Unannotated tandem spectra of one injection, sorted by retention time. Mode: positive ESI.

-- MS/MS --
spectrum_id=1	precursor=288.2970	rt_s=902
      mass norm. int.
   288.298       0.49
   270.285       0.15
   267.009       0.12
   248.991       0.19
   205.025       0.12
   106.090       0.92
    89.075       0.20
    88.079       1.00
    71.090       0.14
    70.068       0.49

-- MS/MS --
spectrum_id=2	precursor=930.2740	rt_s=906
      mass norm. int.
   930.266       1.00
   928.273       0.03

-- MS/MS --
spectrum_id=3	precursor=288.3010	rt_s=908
      mass norm. int.
   288.298       0.46
   270.278       0.17
   250.972       0.17
   248.997       0.23
   203.008       0.12
   106.091       1.00
   102.096       0.19
    88.080       0.89
    71.090       0.16
    70.071       0.30

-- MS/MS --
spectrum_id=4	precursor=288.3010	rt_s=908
      mass norm. int.
   288.299       0.54
   252.953       0.08
   250.974       0.18
   249.005       0.10
   124.088       0.09
   106.090       1.00
   102.095       0.24
    89.083       0.11
    88.080       0.80
    70.067       0.22

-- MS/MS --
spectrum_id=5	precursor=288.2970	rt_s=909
      mass norm. int.
   270.287       0.10
   250.973       0.14
   205.015       0.06
   193.983       0.06
   106.091       0.79
   102.095       0.16
    89.075       0.08
    88.081       1.00
    70.069       0.62
    68.052       0.15

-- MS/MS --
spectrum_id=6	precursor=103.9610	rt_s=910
      mass norm. int.
    93.064       0.20
    92.052       1.00
    91.053       0.20
    80.051       0.19
    78.040       0.21
    77.045       0.77
    66.050       0.24
    65.043       0.77

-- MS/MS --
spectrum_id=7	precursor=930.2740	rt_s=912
      mass norm. int.
   930.268       1.00
   928.269       0.03

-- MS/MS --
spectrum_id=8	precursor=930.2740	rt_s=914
      mass norm. int.
   930.268       1.00
   928.271       0.04

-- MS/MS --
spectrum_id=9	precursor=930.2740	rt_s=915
      mass norm. int.
   930.269       1.00
   928.273       0.03

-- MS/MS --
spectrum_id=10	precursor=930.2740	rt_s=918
      mass norm. int.
   930.267       1.00
   928.261       0.03

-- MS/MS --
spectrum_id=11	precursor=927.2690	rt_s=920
      mass norm. int.
   927.269       1.00
   871.909       0.01
   357.071       0.01
   343.019       0.01

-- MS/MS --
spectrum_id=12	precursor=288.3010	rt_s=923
      mass norm. int.
   270.284       0.06
   250.975       0.09
   207.000       0.07
   205.026       0.09
   134.983       0.07
   107.090       0.06
   106.091       0.84
   102.095       0.12
    88.080       1.00
    70.067       0.23

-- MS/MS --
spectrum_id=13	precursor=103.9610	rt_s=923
      mass norm. int.
    93.061       0.16
    92.054       1.00
    91.047       0.13
    79.053       0.18
    65.042       0.45

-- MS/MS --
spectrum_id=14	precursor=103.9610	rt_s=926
      mass norm. int.
    93.092       0.07
    93.064       0.16
    92.052       1.00
    80.052       0.22

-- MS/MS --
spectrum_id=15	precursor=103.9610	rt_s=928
      mass norm. int.
    93.056       0.25
    92.053       1.00
    91.043       0.09
    81.065       0.09
    81.053       0.17
    80.054       0.14
    79.058       0.08
    77.040       0.08
    65.044       0.08

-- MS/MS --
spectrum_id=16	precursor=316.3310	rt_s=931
      mass norm. int.
   316.333       0.35
   298.333       0.10
   298.320       0.10
   167.994       0.10
   107.094       0.10
   106.091       0.94
   102.090       0.15
    88.080       1.00
    71.091       0.16
    70.069       0.24

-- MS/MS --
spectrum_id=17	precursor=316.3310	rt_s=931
      mass norm. int.
   316.330       0.75
   298.321       0.11
   298.300       0.06
   272.296       0.07
   160.907       0.09
   106.091       0.74
    88.080       1.00
    81.068       0.10
    70.068       0.46
    57.070       0.16

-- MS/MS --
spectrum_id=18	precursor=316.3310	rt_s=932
      mass norm. int.
   316.329       0.55
   298.318       0.24
   272.297       0.49
   241.149       0.06
   106.089       1.00
    89.082       0.08
    88.080       0.85
    86.065       0.06
    71.088       0.07
    70.068       0.22

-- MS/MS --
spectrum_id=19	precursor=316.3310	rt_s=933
      mass norm. int.
   316.334       1.00
   254.295       0.10
   154.982       0.10
   106.089       0.32
   102.100       0.16
    88.080       0.71
    86.105       0.38
    71.089       0.18
    70.091       0.10
    70.069       0.24

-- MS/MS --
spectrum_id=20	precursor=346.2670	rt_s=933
      mass norm. int.
   346.267       1.00
   176.058       0.01
   163.046       0.02
   162.044       0.24
   150.041       0.09
   149.035       0.47
   148.027       0.03
   136.027       0.03
   109.016       0.03
   108.007       0.01

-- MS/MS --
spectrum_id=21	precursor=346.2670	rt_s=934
      mass norm. int.
   346.267       1.00
   176.060       0.02
   163.049       0.03
   162.043       0.27
   151.027       0.01
   150.041       0.10
   149.035       0.48
   148.026       0.03
   136.028       0.02
   109.015       0.04

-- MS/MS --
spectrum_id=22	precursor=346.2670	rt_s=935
      mass norm. int.
   346.266       1.00
   176.058       0.03
   163.047       0.04
   162.043       0.29
   151.036       0.02
   150.041       0.10
   149.035       0.52
   148.027       0.03
   136.028       0.03
   109.015       0.05

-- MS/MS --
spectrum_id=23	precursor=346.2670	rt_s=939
      mass norm. int.
   346.267       1.00
   163.049       0.02
   162.043       0.19
   151.037       0.02
   150.041       0.09
   149.035       0.44
   148.025       0.03
   136.026       0.02
   117.063       0.02
   109.015       0.04

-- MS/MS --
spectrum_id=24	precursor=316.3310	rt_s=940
      mass norm. int.
   316.332       0.60
   298.315       0.24
   272.314       0.12
   263.126       0.06
   118.094       0.07
   107.094       0.06
   106.089       0.56
   102.098       0.09
    88.081       1.00
    70.067       0.22

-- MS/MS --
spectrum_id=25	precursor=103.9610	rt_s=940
      mass norm. int.
    93.061       0.48
    92.056       1.00
    91.053       0.33
    80.058       0.74
    77.044       0.53
    67.046       0.16
    65.042       0.79

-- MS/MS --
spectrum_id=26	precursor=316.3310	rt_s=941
      mass norm. int.
   316.335       0.58
   298.315       0.19
   245.126       0.08
   237.123       0.09
   119.038       0.12
   106.091       0.80
   102.097       0.11
    95.088       0.08
    89.087       0.08
    88.080       1.00

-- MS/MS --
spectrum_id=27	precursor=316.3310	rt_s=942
      mass norm. int.
   316.328       0.68
   299.309       0.09
   298.320       0.13
   251.004       0.09
   223.092       0.06
   106.091       0.66
    89.085       0.10
    88.080       1.00
    83.057       0.07
    71.086       0.10

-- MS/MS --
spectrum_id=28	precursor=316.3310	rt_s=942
      mass norm. int.
   316.331       0.30
   298.321       0.36
   261.124       0.11
   211.115       0.08
   176.976       0.08
   108.052       0.11
   106.090       0.39
    88.079       1.00
    88.072       0.37
    70.067       0.20

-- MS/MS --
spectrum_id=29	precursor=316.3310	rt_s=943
      mass norm. int.
   316.335       0.80
   299.330       0.10
   298.323       0.31
   106.091       0.44
   100.965       0.12
    93.071       0.14
    89.080       0.20
    88.080       1.00
    71.089       0.25
    70.067       0.44

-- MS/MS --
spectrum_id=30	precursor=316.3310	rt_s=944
      mass norm. int.
   316.330       0.65
   298.312       0.31
   236.120       0.16
   172.968       0.06
   108.038       0.09
   106.090       1.00
   102.096       0.23
    91.061       0.08
    88.081       0.95
    70.070       0.71

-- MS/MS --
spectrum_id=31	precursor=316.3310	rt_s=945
      mass norm. int.
   316.329       0.77
   272.301       0.14
   213.118       0.26
   107.092       0.19
   106.092       1.00
   100.084       0.09
    88.081       0.87
    71.090       0.28
    70.075       0.13
    69.074       0.16

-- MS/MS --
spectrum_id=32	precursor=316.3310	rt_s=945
      mass norm. int.
   316.334       0.61
   298.322       0.16
   250.121       0.07
   183.186       0.10
   133.082       0.09
   107.090       0.14
   106.091       1.00
   102.102       0.14
    88.081       0.54
    70.071       0.25

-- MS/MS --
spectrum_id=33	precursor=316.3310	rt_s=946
      mass norm. int.
   298.323       0.21
   298.147       0.19
   273.309       0.23
   106.091       0.85
   102.095       0.27
    89.085       0.18
    88.081       1.00
    83.090       0.16
    70.069       0.35
    61.012       0.14

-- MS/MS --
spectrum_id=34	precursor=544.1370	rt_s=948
      mass norm. int.
   544.135       0.59
   543.135       1.00

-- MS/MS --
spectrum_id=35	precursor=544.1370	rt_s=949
      mass norm. int.
   544.135       0.63
   543.135       1.00

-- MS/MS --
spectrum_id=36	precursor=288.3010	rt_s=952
      mass norm. int.
   270.282       0.12
   249.993       0.17
   248.995       0.21
   106.090       1.00
    89.082       0.09
    88.081       0.98
    85.098       0.10
    72.094       0.09
    71.091       0.08
    70.069       0.71

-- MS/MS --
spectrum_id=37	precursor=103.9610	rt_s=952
      mass norm. int.
    93.061       0.51
    92.055       1.00
    91.058       0.23
    80.053       0.56
    77.042       0.51
    65.048       0.26

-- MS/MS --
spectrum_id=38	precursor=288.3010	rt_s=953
      mass norm. int.
   270.284       0.12
   250.989       0.09
   248.996       0.09
   192.987       0.07
   179.006       0.10
   158.057       0.06
   106.092       0.74
   100.068       0.07
    88.079       1.00
    70.069       0.49

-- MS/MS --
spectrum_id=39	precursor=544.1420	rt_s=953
      mass norm. int.
   544.133       0.63
   543.134       1.00

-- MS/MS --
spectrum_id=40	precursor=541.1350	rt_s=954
      mass norm. int.
   541.199       0.02
   541.133       1.00

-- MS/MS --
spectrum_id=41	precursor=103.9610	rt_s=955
      mass norm. int.
    93.063       0.80
    92.056       0.61
    79.059       0.43
    77.042       1.00
    67.061       0.53
    65.041       0.82

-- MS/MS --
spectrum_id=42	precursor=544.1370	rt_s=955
      mass norm. int.
   544.135       0.63
   543.134       1.00

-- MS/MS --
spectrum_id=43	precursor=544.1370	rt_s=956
      mass norm. int.
   544.135       0.57
   543.134       1.00

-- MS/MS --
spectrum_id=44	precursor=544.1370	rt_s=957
      mass norm. int.
   544.134       1.00
   537.455       0.01
   273.213       0.02

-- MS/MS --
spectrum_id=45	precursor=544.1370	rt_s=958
      mass norm. int.
   544.135       0.58
   543.926       0.01
   543.493       0.01
   543.422       0.01
   543.134       1.00

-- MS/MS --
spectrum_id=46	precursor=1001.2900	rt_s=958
      mass norm. int.
  1001.740       0.01
  1001.292       1.00

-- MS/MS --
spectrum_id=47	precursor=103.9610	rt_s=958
      mass norm. int.
    92.053       0.27
    90.043       0.07
    80.049       0.08
    78.039       0.07
    77.045       0.07
    67.053       0.07
    66.048       0.08
    65.045       1.00

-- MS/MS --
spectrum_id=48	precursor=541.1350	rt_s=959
      mass norm. int.
   541.216       0.01
   541.136       1.00

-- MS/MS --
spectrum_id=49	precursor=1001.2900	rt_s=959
      mass norm. int.
  1001.291       1.00
   341.015       0.01

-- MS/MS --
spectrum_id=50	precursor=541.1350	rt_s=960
      mass norm. int.
   541.135       1.00
   270.280       0.01

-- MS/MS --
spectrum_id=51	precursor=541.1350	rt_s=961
      mass norm. int.
   541.136       1.00
   495.529       0.01
   227.272       0.01

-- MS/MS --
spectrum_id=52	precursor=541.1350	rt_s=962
      mass norm. int.
   541.136       1.00
   528.862       0.01
    73.046       0.01

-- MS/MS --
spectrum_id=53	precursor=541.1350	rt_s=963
      mass norm. int.
   541.135       1.00
   283.067       0.01
   156.107       0.01

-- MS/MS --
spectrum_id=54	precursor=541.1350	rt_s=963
      mass norm. int.
   541.136       1.00
   537.961       0.01
   500.280       0.01
   467.385       0.01
   460.057       0.01
   296.200       0.01
   222.100       0.01
   212.214       0.01
   210.193       0.01
   102.093       0.01

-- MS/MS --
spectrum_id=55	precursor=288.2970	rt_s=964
      mass norm. int.
   288.300       0.58
   270.282       0.19
   250.975       0.12
   190.129       0.07
   179.013       0.07
   106.091       0.38
   102.096       0.11
    88.080       1.00
    85.110       0.07
    70.070       0.31

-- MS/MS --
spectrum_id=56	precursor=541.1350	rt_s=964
      mass norm. int.
   541.137       1.00
   532.744       0.01
   512.284       0.03
   389.058       0.01
   333.239       0.01
   281.062       0.01
   238.115       0.02
   231.128       0.01
   170.108       0.01
    88.078       0.03

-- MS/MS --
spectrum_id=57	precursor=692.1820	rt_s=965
      mass norm. int.
   692.175       1.00
   690.180       0.02

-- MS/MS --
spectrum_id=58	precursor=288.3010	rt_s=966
      mass norm. int.
   288.299       0.51
   270.282       0.06
   250.980       0.11
   249.005       0.06
   231.738       0.07
   222.947       0.10
   106.091       0.67
    88.080       1.00
    70.092       0.06
    70.069       0.34

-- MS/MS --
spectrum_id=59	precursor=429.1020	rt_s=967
      mass norm. int.
   341.031       0.31
   325.995       0.16
   324.995       0.33
   207.043       0.32
   151.038       0.32
   150.055       0.18
   149.048       0.58
   148.093       0.20
   147.071       1.00
    73.051       0.85

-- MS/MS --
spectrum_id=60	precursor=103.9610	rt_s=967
      mass norm. int.
    93.066       0.19
    92.054       1.00
    91.047       0.14
    89.039       0.19
    80.053       0.24
    79.056       0.37
    77.042       0.47
    67.058       0.11
    66.048       0.10
    65.043       0.46
